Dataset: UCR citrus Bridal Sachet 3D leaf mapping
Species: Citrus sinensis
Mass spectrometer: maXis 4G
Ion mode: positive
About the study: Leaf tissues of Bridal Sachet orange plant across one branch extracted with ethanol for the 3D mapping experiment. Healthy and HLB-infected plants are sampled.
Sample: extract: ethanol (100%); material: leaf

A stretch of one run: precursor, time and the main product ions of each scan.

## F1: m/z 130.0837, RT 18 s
mz;height
84.0391;49
84.0759;361
85.0808;15
130.0840;999

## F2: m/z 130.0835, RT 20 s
mz;height
84.0418;129
84.0755;313
84.8764;30
86.0892;57
88.9751;57
115.0049;48
130.0816;999

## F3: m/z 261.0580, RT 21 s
mz;height
91.0316;90
109.0302;193
130.0848;72
144.0870;161
174.1197;49
187.0133;76
190.9647;157
195.0849;63
231.0383;90
243.0552;81
259.0031;143
261.0584;999

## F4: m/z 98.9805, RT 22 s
mz;height
96.0085;185
98.9789;999

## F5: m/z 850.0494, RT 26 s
mz;height
210.9193;106
215.0144;120
244.9298;125
245.9324;197
317.9403;211
359.9444;211
437.3152;110
485.8102;120
583.9884;139
632.4725;144
725.9656;110
728.0651;120
808.0035;999
808.9846;149

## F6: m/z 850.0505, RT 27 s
mz;height
173.9937;121
203.0545;90
237.9799;108
245.9240;264
319.1144;94
319.9363;229
350.8890;94
408.9485;97
543.9610;94
563.9655;139
808.0017;999
809.0054;531
809.5098;97
850.0551;160

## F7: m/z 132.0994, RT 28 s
mz;height
86.0926;999
113.9518;48
132.1029;360

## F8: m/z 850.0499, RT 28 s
mz;height
205.9955;106
245.9433;154
246.9192;154
251.9357;89
305.1126;96
340.8633;92
360.2257;92
365.1082;96
657.0081;130
675.9728;226
677.0049;171
808.0046;999
808.9969;240
850.0464;161

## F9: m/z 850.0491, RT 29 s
mz;height
247.9332;119
284.9987;131
435.1192;106
450.7572;123
479.0008;123
538.8056;127
543.9552;123
674.7382;119
675.9395;119
689.3011;147
807.9191;131
808.0038;999
808.9998;266
850.0437;176

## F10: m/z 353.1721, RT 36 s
mz;height
127.0136;97
133.0498;194
146.0598;97
148.0741;315
160.0730;801
161.0779;97
188.9245;150
191.9127;142
198.0210;121
310.1331;93
322.1261;271
323.1442;97
323.8869;121
353.1746;999

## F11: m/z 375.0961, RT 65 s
mz;height
127.0367;999
136.0521;102
147.0463;194
163.0392;187
164.0419;78
197.1266;85
202.9977;106
228.9355;106
231.0423;148
246.9725;81
271.0413;78
312.0501;102
322.1186;134
345.0241;106

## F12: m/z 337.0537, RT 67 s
mz;height
105.0286;35
201.0105;55
215.0063;28
235.0485;62
258.0733;46
261.1267;46
262.8889;49
277.2193;58
279.0814;74
319.0547;53
335.3363;44
337.0555;999

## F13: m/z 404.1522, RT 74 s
mz;height
125.0920;107
136.0375;154
147.0634;133
154.0605;189
177.0531;253
223.0906;99
232.9727;137
316.0944;129
334.1270;94
361.1568;99
388.1057;107
400.4765;103
402.1410;141
404.1573;999

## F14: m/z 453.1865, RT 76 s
mz;height
158.0604;90
160.0670;82
167.1030;133
172.0748;140
177.0484;90
178.0584;101
187.0597;101
202.0840;94
205.1390;144
219.0298;70
253.0106;74
267.8422;66
293.1403;70
453.1928;999

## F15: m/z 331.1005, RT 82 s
mz;height
105.0302;999
123.0407;106
125.0565;57
165.0418;61
176.0461;57
177.0542;72
191.0661;106
210.0709;63
279.0746;80
287.1151;63
297.0586;137
315.0630;80
321.0903;59
331.1025;484

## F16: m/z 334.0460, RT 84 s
mz;height
105.0303;999
106.0310;87
149.0567;145
152.1209;80
165.0498;77
183.1138;105
189.0673;77
193.0042;99
199.0255;80
248.9888;130
267.0027;124
279.0491;90
297.0715;124
314.1701;102

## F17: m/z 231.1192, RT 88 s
mz;height
113.9621;70
125.0719;36
127.0318;95
148.0844;70
231.1203;999

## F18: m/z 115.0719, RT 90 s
mz;height
90.9426;24
97.0612;606
98.0633;43
115.0724;999

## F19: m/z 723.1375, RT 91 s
mz;height
139.0778;48
145.0370;56
171.0271;45
177.0517;640
178.0552;107
199.0369;149
233.0276;307
337.0568;198
338.0517;90
378.1054;48
391.0605;51
409.0765;999
410.0792;230
563.1005;55

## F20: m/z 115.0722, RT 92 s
mz;height
87.0350;38
90.9423;166
97.0617;642
98.0647;58
108.9546;94
113.0137;63
115.0722;999

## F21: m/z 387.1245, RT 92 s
mz;height
117.0351;40
145.0260;153
177.0538;999
178.0553;162
301.1270;60
387.1254;304

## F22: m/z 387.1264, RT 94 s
mz;height
145.0250;174
150.0609;38
177.0530;999
178.0592;92
179.0628;47
343.1312;76
387.1243;178

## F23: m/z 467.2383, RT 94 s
mz;height
121.0973;534
123.0339;999
138.0551;448
160.0552;517
160.0855;448
164.0983;500
185.0747;465
187.0593;551
191.1171;741
202.0860;586
287.0470;620
351.0508;465
417.1177;482
465.1962;551

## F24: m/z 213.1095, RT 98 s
mz;height
107.0810;61
172.9547;64
182.9121;107
185.0300;55
204.0841;82
213.1087;999

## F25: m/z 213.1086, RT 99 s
mz;height
136.9286;476
213.1119;999

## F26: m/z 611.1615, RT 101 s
mz;height
177.0567;397
311.0554;269
341.0663;817
353.0674;479
371.0812;315
395.0758;360
407.0719;260
437.0883;292
455.0981;260
473.1196;297
491.1222;329
593.1489;821
594.1610;297
611.1667;999

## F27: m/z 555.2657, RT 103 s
mz;height
121.9531;148
144.9620;120
194.0550;162
206.0768;148
287.1189;125
338.7410;153
355.0656;134
383.1934;134
387.0940;130
393.2148;250
491.2605;125
553.2130;143
553.2788;157
555.2698;999

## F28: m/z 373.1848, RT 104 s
mz;height
90.9742;87
91.0479;74
133.0810;94
147.0450;91
161.0300;103
163.0729;81
191.0878;84
215.0530;145
226.0169;110
315.6568;107
332.0844;78
368.7141;97
371.1689;152
373.1808;999

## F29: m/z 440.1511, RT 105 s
mz;height
177.0085;130
177.0427;155
200.9932;130
241.1106;171
280.1373;118
284.1091;122
301.1601;114
302.1241;122
345.0442;122
404.1330;143
422.0920;126
422.1356;999
423.1414;192
425.0628;139

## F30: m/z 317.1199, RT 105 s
mz;height
105.0300;278
107.0886;150
145.0258;87
147.0303;100
149.0622;150
188.9799;119
201.0190;132
210.1186;91
241.1425;123
250.9875;105
282.0130;164
296.0622;100
313.0852;96
317.1199;999

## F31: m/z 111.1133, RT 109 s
mz;height
87.0027;162
96.0040;121
99.0107;279
106.9609;50
107.0099;129
111.1138;999

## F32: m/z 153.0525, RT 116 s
mz;height
93.0290;204
125.0562;158
126.0450;67
128.9515;83
148.9733;44
153.0536;999

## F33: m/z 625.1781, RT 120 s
mz;height
325.0681;201
337.0743;208
355.0815;405
367.0807;273
385.0920;282
409.0844;209
433.0904;191
451.1014;214
487.1248;745
505.1333;364
589.1531;302
607.1665;999
608.1679;411
625.1813;964

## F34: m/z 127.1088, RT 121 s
mz;height
83.0822;35
97.0994;40
109.0972;999
110.1038;82
127.1080;816

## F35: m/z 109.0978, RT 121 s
mz;height
81.0650;100
96.0080;116
98.5093;445
109.0979;999

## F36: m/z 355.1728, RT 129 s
mz;height
99.0376;51
109.0254;49
109.0958;56
123.0802;44
227.1343;31
229.0419;98
248.0302;36
272.0549;62
297.0969;51
317.0486;113
318.2308;62
338.1391;56
353.0965;74
355.1760;999

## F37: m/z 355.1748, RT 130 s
mz;height
149.0721;90
151.0372;116
159.0255;90
209.1398;99
210.0003;107
219.1053;116
221.0665;85
235.1125;125
261.1008;121
295.0082;49
319.1125;72
331.0905;152
355.1721;999

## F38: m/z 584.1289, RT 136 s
mz;height
313.0691;671
335.0549;389
337.0682;318
369.0300;439
387.0390;686
399.0428;399
437.0904;540
455.0969;949
458.0854;308
509.1079;338
518.1077;651
518.6053;368
524.1035;328
584.1292;999

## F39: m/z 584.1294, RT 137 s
mz;height
284.0625;278
313.0742;368
314.0749;303
351.0146;262
369.0363;237
387.0420;338
415.1016;278
419.0709;232
433.1116;272
437.0950;565
455.0958;590
507.0896;237
565.1572;227
584.1338;999

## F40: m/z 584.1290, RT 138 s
mz;height
195.0306;363
314.0736;445
337.0708;354
353.1042;472
365.0598;336
387.0383;327
433.1122;545
437.0932;618
455.0947;581
467.0879;345
518.1113;563
518.6103;336
565.1451;409
584.1317;999

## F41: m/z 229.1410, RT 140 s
mz;height
100.9256;97
123.1139;85
149.0139;139
151.0371;66
159.9768;62
181.9538;105
197.0197;112
204.9638;54
213.1480;70
229.1392;999

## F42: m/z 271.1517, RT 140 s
mz;height
153.0547;28
179.0048;23
189.1157;33
196.0207;22
227.1292;23
238.0748;38
239.1393;53
247.0841;29
248.0880;28
251.0850;24
255.1090;18
265.0808;23
269.1508;38
271.1515;999

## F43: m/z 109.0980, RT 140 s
mz;height
86.0021;107
87.0013;204
96.0036;77
105.0123;84
109.0961;999

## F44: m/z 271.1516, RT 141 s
mz;height
79.0467;54
97.0242;61
109.0231;91
140.0360;79
177.0058;54
211.0456;77
247.0815;119
258.0738;65
271.1535;999

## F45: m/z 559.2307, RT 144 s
mz;height
148.0352;68
148.0714;90
160.0745;456
175.0390;132
177.0497;258
207.0658;769
208.0610;109
213.0862;102
237.0523;62
366.1392;102
369.1258;87
557.2215;72
557.2983;74
559.2343;999

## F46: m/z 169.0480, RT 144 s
mz;height
117.0347;64
132.9925;87
135.0061;50
137.0179;339
141.1205;119
149.0244;137
150.0460;229
151.0342;133
151.0924;87
169.0469;999

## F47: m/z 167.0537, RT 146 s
mz;height
84.9555;81
102.9708;65
125.9812;86
131.9934;18
133.0216;42
142.0182;47
143.9945;45
149.0415;309
151.0248;180
154.0737;47
162.0069;72
167.0526;999

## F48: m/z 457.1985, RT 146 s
mz;height
89.0517;84
100.0253;101
107.0749;107
125.0585;79
149.0903;96
160.0720;152
203.0302;82
207.1034;96
267.0859;87
289.0514;121
326.0644;90
368.0958;96
455.1840;231
457.1967;999

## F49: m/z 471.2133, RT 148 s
mz;height
81.0341;105
121.0876;90
127.0358;130
153.0187;82
160.0760;226
161.0732;119
231.0490;113
261.0264;72
267.0715;70
325.0801;127
376.0691;78
377.0530;97
449.1073;123
471.2148;999

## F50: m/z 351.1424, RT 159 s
mz;height
81.0600;42
123.9816;46
126.9952;221
147.0249;45
207.0670;40
247.1329;938
248.1407;145
264.1196;69
265.1416;330
271.0595;94
296.0803;42
319.1236;40
341.1320;40
351.1409;999

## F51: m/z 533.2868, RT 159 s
mz;height
81.0655;61
145.0983;100
149.0936;84
160.0742;202
173.1315;58
175.0372;74
177.0535;63
193.0877;60
206.0418;79
207.0652;233
224.0255;60
395.1988;63
517.6060;67
533.2861;999

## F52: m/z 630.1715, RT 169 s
mz;height
129.0524;150
147.0620;80
153.0156;164
177.0553;120
301.0743;158
303.0866;999
304.0899;181
377.0565;152
395.0682;99
449.1441;110
463.1283;94
465.1399;175
476.1258;131
630.1740;222

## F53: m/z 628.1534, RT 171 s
mz;height
153.0141;172
301.0705;282
302.0791;180
303.0853;999
304.0723;153
317.0706;176
323.0555;200
375.0445;145
376.0416;141
447.1400;157
449.1279;192
463.1281;184
507.6167;188
609.1799;341

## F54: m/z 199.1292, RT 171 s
mz;height
83.9248;116
118.0727;90
159.9772;83
176.9604;83
176.9782;64
199.1300;999

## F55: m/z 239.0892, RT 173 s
mz;height
153.1278;103
175.0940;51
198.0677;137
239.0916;999

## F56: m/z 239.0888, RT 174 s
mz;height
169.0672;138
177.0022;98
188.9244;89
191.1255;94
239.0872;999

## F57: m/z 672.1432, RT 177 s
mz;height
267.0704;239
324.0711;167
329.0186;163
329.0845;559
344.1670;167
347.0763;999
348.0816;163
349.1248;350
353.0308;186
369.0551;239
419.9963;251
439.0482;220
509.1811;148
531.1120;148

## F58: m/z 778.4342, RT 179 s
mz;height
153.0733;47
191.1278;55
197.1105;47
298.1639;51
318.1422;47
334.1900;134
384.1989;58
455.1511;55
613.1609;51
693.9697;51
734.4374;75
750.4305;122
751.4559;53
778.4379;999

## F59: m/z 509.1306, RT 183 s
mz;height
119.0479;78
121.0650;76
173.0812;76
207.0669;133
245.0836;104
270.0420;92
291.0635;83
292.1678;80
307.1270;161
355.0772;147
369.1241;109
451.1765;88
485.0742;80
494.1806;999

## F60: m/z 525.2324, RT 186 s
mz;height
141.1109;88
163.1293;72
163.1439;72
167.0670;77
208.0733;72
257.0629;80
289.0532;77
309.2777;93
362.7387;80
370.1492;85
439.0218;85
481.2462;128
500.1524;77
525.2358;999

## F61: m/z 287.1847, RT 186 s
mz;height
89.9369;645
147.0748;580
151.0147;645
194.8962;645
213.1140;999
220.9366;709
247.0823;967
247.9368;451

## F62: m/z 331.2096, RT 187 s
mz;height
87.0075;89
141.0691;97
149.0607;82
149.0943;67
190.9599;55
197.1357;52
203.1662;55
207.0135;60
207.0693;57
237.0212;72
244.9757;75
315.1246;65
329.1920;154
331.2119;999

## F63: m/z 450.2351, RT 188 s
mz;height
89.0570;234
91.0487;183
97.0268;160
121.0982;353
127.0348;206
149.0961;302
167.1037;999
188.0990;206
189.0010;160
276.1505;238
283.1547;243
293.1435;445
311.1486;775
369.1483;261

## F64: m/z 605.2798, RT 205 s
mz;height
93.0680;118
161.1348;94
243.0713;105
259.1682;107
281.1734;999
282.1870;191
289.2493;118
361.1990;244
425.2266;183
426.2166;156
443.2327;655
445.2764;115
515.1048;94
605.2746;153

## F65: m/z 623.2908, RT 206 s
mz;height
161.1301;125
163.0568;60
207.1459;81
217.1906;66
246.9887;85
271.1178;66
281.1736;999
282.1750;322
299.1822;60
337.0799;70
483.1945;70
507.1828;66
576.0946;60
586.3201;60

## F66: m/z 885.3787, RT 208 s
mz;height
146.0597;137
157.0908;109
187.1232;99
194.0889;112
260.0858;94
261.1248;94
300.1504;91
330.1412;124
355.9662;86
385.1737;145
426.1885;104
502.2365;112
533.4442;86
885.3744;999

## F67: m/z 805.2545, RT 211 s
mz;height
85.0240;119
149.0558;120
150.0629;71
153.0160;358
153.0561;82
154.0596;56
179.0303;162
195.0664;180
207.0633;65
263.0617;66
497.1442;999
498.1504;319
521.1573;62
657.1920;57

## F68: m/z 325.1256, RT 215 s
mz;height
98.9679;106
111.1100;89
145.0511;119
173.0936;99
199.1131;93
233.0258;86
236.0422;119
269.0200;106
286.0614;86
291.1469;165
292.1483;86
305.1366;96
309.1453;155
325.1283;999

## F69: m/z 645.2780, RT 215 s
mz;height
120.0428;75
197.0459;77
285.1241;80
303.1322;102
322.0928;73
377.1767;98
381.2209;100
455.0701;71
483.2278;73
484.2377;71
535.9740;91
603.2920;77
643.2882;121
645.2757;999

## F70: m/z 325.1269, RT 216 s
mz;height
148.0488;77
151.1068;86
190.1088;86
220.0870;94
247.1244;80
250.9347;80
284.1241;100
300.1441;192
307.1446;100
308.2616;89
314.0074;86
321.0997;83
323.1432;83
325.1267;999

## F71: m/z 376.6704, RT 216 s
mz;height
127.0412;81
165.0511;116
258.0976;148
270.0989;81
278.9047;139
299.1547;113
336.1552;81
340.6552;81
344.6679;87
345.1530;84
354.6541;251
355.1501;84
367.6662;81
376.6684;999

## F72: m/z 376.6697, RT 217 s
mz;height
195.0295;74
222.9701;83
244.0881;74
263.1063;97
329.6638;74
332.3330;97
340.6543;74
340.7047;102
341.1796;80
345.6515;182
354.6560;219
355.1654;154
372.3943;91
376.6695;999

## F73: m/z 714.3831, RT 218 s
mz;height
136.0729;75
169.1311;300
197.1249;229
198.1278;76
330.0813;56
405.1186;99
406.1264;99
419.2042;88
500.2504;49
551.1612;49
571.2991;97
686.3864;68
696.3793;123
714.3878;999

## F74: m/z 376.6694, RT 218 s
mz;height
107.0563;118
133.0597;151
159.0826;99
202.0980;114
203.0709;99
219.0617;109
241.0220;118
241.1845;109
274.0686;104
325.1113;104
341.1615;133
354.6585;294
355.1643;142
376.6712;999

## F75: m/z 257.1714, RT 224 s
mz;height
169.9533;107
189.0323;64
195.0788;110
214.0046;64
217.9302;37
222.1550;46
238.1768;64
257.1706;999

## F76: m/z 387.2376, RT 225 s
mz;height
115.0137;38
120.9847;51
127.0453;53
201.0903;79
206.9303;60
220.0691;49
248.0175;66
271.1411;57
275.2048;38
301.0230;49
371.1501;49
371.1943;51
385.1091;47
387.2341;999

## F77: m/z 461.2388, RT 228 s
mz;height
93.0678;74
119.0827;215
122.0528;68
154.9716;65
171.1174;97
207.1112;88
207.1389;103
234.0713;74
245.0894;112
250.0736;80
281.1739;999
282.1735;144
285.0167;77
446.1880;71

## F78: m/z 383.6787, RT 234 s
mz;height
107.0455;46
119.0453;26
212.0980;19
326.1631;29
333.1400;20
334.1432;20
354.6795;64
360.6703;28
368.6702;34
369.1715;78
370.1935;29
374.6736;192
375.1689;58
383.6776;999

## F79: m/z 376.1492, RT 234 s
mz;height
130.0629;164
170.0636;51
184.9566;52
262.0582;43
275.1145;46
295.6931;49
296.1208;52
310.0793;46
320.1266;44
332.6758;44
354.6628;54
362.0858;49
373.3251;43
376.1470;999

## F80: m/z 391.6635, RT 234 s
mz;height
185.0332;125
219.0205;121
221.1147;135
225.0396;116
234.1125;158
297.0078;116
305.0231;130
312.1183;130
318.1380;139
368.6609;149
369.6512;116
382.6570;270
389.2405;144
391.6648;999

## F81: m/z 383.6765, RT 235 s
mz;height
120.0846;24
130.0625;38
228.0683;29
278.1111;32
306.0823;32
313.1379;37
329.1610;28
339.6677;27
355.6655;26
368.6812;48
369.6843;31
374.6689;103
375.1830;64
383.6763;999

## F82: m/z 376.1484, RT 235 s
mz;height
130.0607;260
170.0647;71
187.0729;43
210.8802;43
264.0975;56
269.0660;55
282.0453;46
328.1310;43
339.1611;43
362.2094;68
367.1408;50
369.1092;53
374.1619;131
376.1508;999

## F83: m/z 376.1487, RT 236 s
mz;height
130.0638;162
141.0798;71
157.0893;66
170.0581;69
178.0489;71
314.1301;91
316.1239;71
316.1958;89
320.8169;93
331.1696;55
343.0838;60
362.1534;60
363.1489;60
376.1498;999

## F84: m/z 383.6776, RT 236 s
mz;height
226.0239;82
240.1854;89
278.3448;117
287.0985;117
349.0863;110
356.1855;96
360.6808;106
369.6723;168
371.1266;86
374.6694;141
375.1746;103
375.6834;103
382.1220;110
383.6804;999

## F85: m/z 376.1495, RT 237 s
mz;height
130.0613;83
130.0778;86
170.0552;129
180.9793;81
185.0582;81
206.0275;96
239.8746;76
240.0866;76
256.0560;83
260.0957;121
312.1185;96
334.1130;73
353.1830;83
376.1461;999

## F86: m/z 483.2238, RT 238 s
mz;height
97.0584;69
130.0634;69
140.0654;78
159.0155;75
171.1053;96
189.0521;72
243.0100;81
299.1983;93
329.9343;96
345.0929;78
402.8857;84
416.1465;99
441.1966;90
483.2212;999

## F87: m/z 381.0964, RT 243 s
mz;height
117.0944;65
203.0477;99
215.0310;60
323.1180;68
354.3705;63
361.1799;41
366.0497;41
366.0780;152
367.0732;65
368.0833;44
377.9530;34
381.0976;999

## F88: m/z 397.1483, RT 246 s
mz;height
145.0454;55
149.0608;140
161.0945;59
177.0385;55
224.9828;81
227.1411;107
228.9659;70
244.9102;51
325.1262;257
326.1246;73
367.0492;118
374.1628;59
394.2591;59
397.1479;999

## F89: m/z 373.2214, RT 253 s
mz;height
142.9946;116
147.0726;197
152.0599;121
168.0393;121
180.0707;161
244.0966;222
269.0790;121
285.0976;111
325.0356;197
325.1312;257
332.8958;121
362.1224;262
371.2173;141
373.2202;999

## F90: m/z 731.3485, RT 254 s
mz;height
216.1948;107
325.1197;100
402.1850;96
481.6896;93
493.1248;89
523.1905;86
558.9899;114
561.7628;111
569.3021;282
570.2964;100
594.0531;93
603.1218;114
728.2758;86
731.3520;999

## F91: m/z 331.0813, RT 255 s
mz;height
145.0956;65
168.0034;181
231.0272;108
249.1304;91
272.1089;106
274.0445;60
290.0412;69
291.0400;65
301.0355;121
316.0591;190
317.0490;88
318.0589;65
329.1907;86
331.0837;999
